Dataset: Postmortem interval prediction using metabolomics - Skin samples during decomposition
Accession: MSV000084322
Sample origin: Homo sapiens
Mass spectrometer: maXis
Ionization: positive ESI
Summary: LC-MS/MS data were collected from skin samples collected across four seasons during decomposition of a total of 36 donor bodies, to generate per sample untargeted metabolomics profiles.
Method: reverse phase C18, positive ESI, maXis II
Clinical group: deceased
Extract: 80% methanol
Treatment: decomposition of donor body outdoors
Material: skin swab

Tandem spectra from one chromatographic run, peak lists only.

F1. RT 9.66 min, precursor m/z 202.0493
Major (30-100%): m/z 202.049
Minor (0-10%): m/z 202.417

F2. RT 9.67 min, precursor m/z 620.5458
Major (30-100%): m/z 227.201 620.548
Moderate (10-30%): m/z 175.134 228.206
Minor (0-10%): m/z 101.050 133.084 166.067 177.084 183.179 188.142 225.175 227.143 228.154 229.215 267.934 273.185 279.117 291.148 295.174 295.207 296.189 301.212 330.250 371.193 467.163 503.268 603.482 618.489

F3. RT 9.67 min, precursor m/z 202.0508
Major (30-100%): m/z 202.054
Moderate (10-30%): m/z 169.038
Minor (0-10%): m/z 114.097

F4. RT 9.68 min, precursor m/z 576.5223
Major (30-100%): m/z 227.200
Moderate (10-30%): m/z 576.518
Minor (0-10%): m/z 95.089 228.180 228.206 229.200 241.224 255.204 262.252 262.995 265.146 291.178 291.199 295.165 305.253 338.106 365.138 377.239 377.284 495.085 515.352 535.339 544.483 545.427 560.490 562.525 573.446 574.454

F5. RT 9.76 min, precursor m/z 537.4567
Major (30-100%): m/z 99.053 137.092 193.116 227.196 228.205 241.159 263.190 281.298 282.271 326.285 335.294 337.045 535.455
Moderate (10-30%): m/z 272.747 283.270 376.373 383.319 488.744 517.475 520.489 520.517 531.290 535.362
Minor (0-10%): m/z 520.413

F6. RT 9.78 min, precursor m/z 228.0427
Major (30-100%): m/z 228.046
Moderate (10-30%): m/z 109.101 152.117 185.149 209.147

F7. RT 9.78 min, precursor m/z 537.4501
Major (30-100%): m/z 537.455
Moderate (10-30%): m/z 179.070 218.150
Minor (0-10%): m/z 101.059 161.127 163.138 227.191 278.214 282.283 283.285 366.186 475.291 498.244 514.960 516.269 518.440 518.492 519.371 520.509 521.323 523.437 532.496 534.870

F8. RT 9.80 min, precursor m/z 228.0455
Major (30-100%): m/z 228.045
Moderate (10-30%): m/z 149.053 151.111 154.073 209.158

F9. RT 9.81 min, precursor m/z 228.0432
Major (30-100%): m/z 93.073 137.825 181.064 185.983 198.109 209.154
Moderate (10-30%): m/z 190.236

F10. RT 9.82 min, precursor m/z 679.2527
Major (30-100%): m/z 337.104 365.133 366.134
Moderate (10-30%): m/z 283.269 338.115
Minor (0-10%): m/z 111.078 125.093 239.163 251.049 263.143 267.122 282.141 295.191 296.255 305.196 334.252 335.139 366.049 369.273 371.176 378.263 379.241 397.287 406.313 658.500 663.534 676.486 677.468

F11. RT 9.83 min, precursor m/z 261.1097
Major (30-100%): m/z 261.106
Moderate (10-30%): m/z 260.111 260.927 261.066
Minor (0-10%): m/z 260.140

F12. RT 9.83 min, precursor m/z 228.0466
Major (30-100%): m/z 228.049
Moderate (10-30%): m/z 123.064 127.075 168.148 211.103
Minor (0-10%): m/z 90.942 209.152

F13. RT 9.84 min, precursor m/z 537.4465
Major (30-100%): m/z 537.443
Moderate (10-30%): m/z 520.503 521.514
Minor (0-10%): m/z 188.907 217.003 228.207 229.195 237.194 239.199 253.259 264.266 265.285 268.206 279.171 281.134 282.274 283.275 337.094 365.121 380.275 423.354 502.498 510.346 520.393 521.476 525.110 535.337 535.460

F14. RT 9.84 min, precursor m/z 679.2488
Major (30-100%): m/z 337.105 365.135 366.136
Minor (0-10%): m/z 157.126 157.997 199.133 219.141 226.983 227.199 260.220 283.223 283.257 296.225 311.184 321.127 338.099 345.225 359.252 362.294 363.262 365.010 365.189 367.241 368.149 371.217 567.306 677.348 677.486

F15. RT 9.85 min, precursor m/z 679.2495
Major (30-100%): m/z 365.135
Moderate (10-30%): m/z 337.106 366.138
Minor (0-10%): m/z 113.102 124.072 137.087 150.139 163.071 181.122 227.204 261.140 262.117 283.269 298.279 323.207 337.980 338.115 339.102 365.030 365.086 366.099 367.148 368.071 397.289 398.053 406.294 411.367 676.503

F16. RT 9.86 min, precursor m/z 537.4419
Major (30-100%): m/z 537.440
Moderate (10-30%): m/z 264.277 265.278
Minor (0-10%): m/z 137.114 161.128 191.161 227.204 229.205 229.796 252.257 264.251 282.281 283.287 284.273 312.035 325.266 336.801 339.296 439.234 501.330 519.502 520.424 520.494 520.524 521.468 535.345 535.395 535.468

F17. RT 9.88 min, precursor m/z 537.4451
Major (30-100%): m/z 537.450
Moderate (10-30%): m/z 264.242 264.270
Minor (0-10%): m/z 189.122 190.175 202.163 241.110 267.100 283.285 290.786 294.313 300.045 337.113 377.175 407.346 415.706 417.364 473.814 489.800 502.468 503.518 520.340 520.522 521.505 522.512 535.396 535.428

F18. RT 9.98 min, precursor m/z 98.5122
Major (30-100%): m/z 98.514
Moderate (10-30%): m/z 95.841

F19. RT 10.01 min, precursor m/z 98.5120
Major (30-100%): m/z 78.997 87.005 89.940 90.010
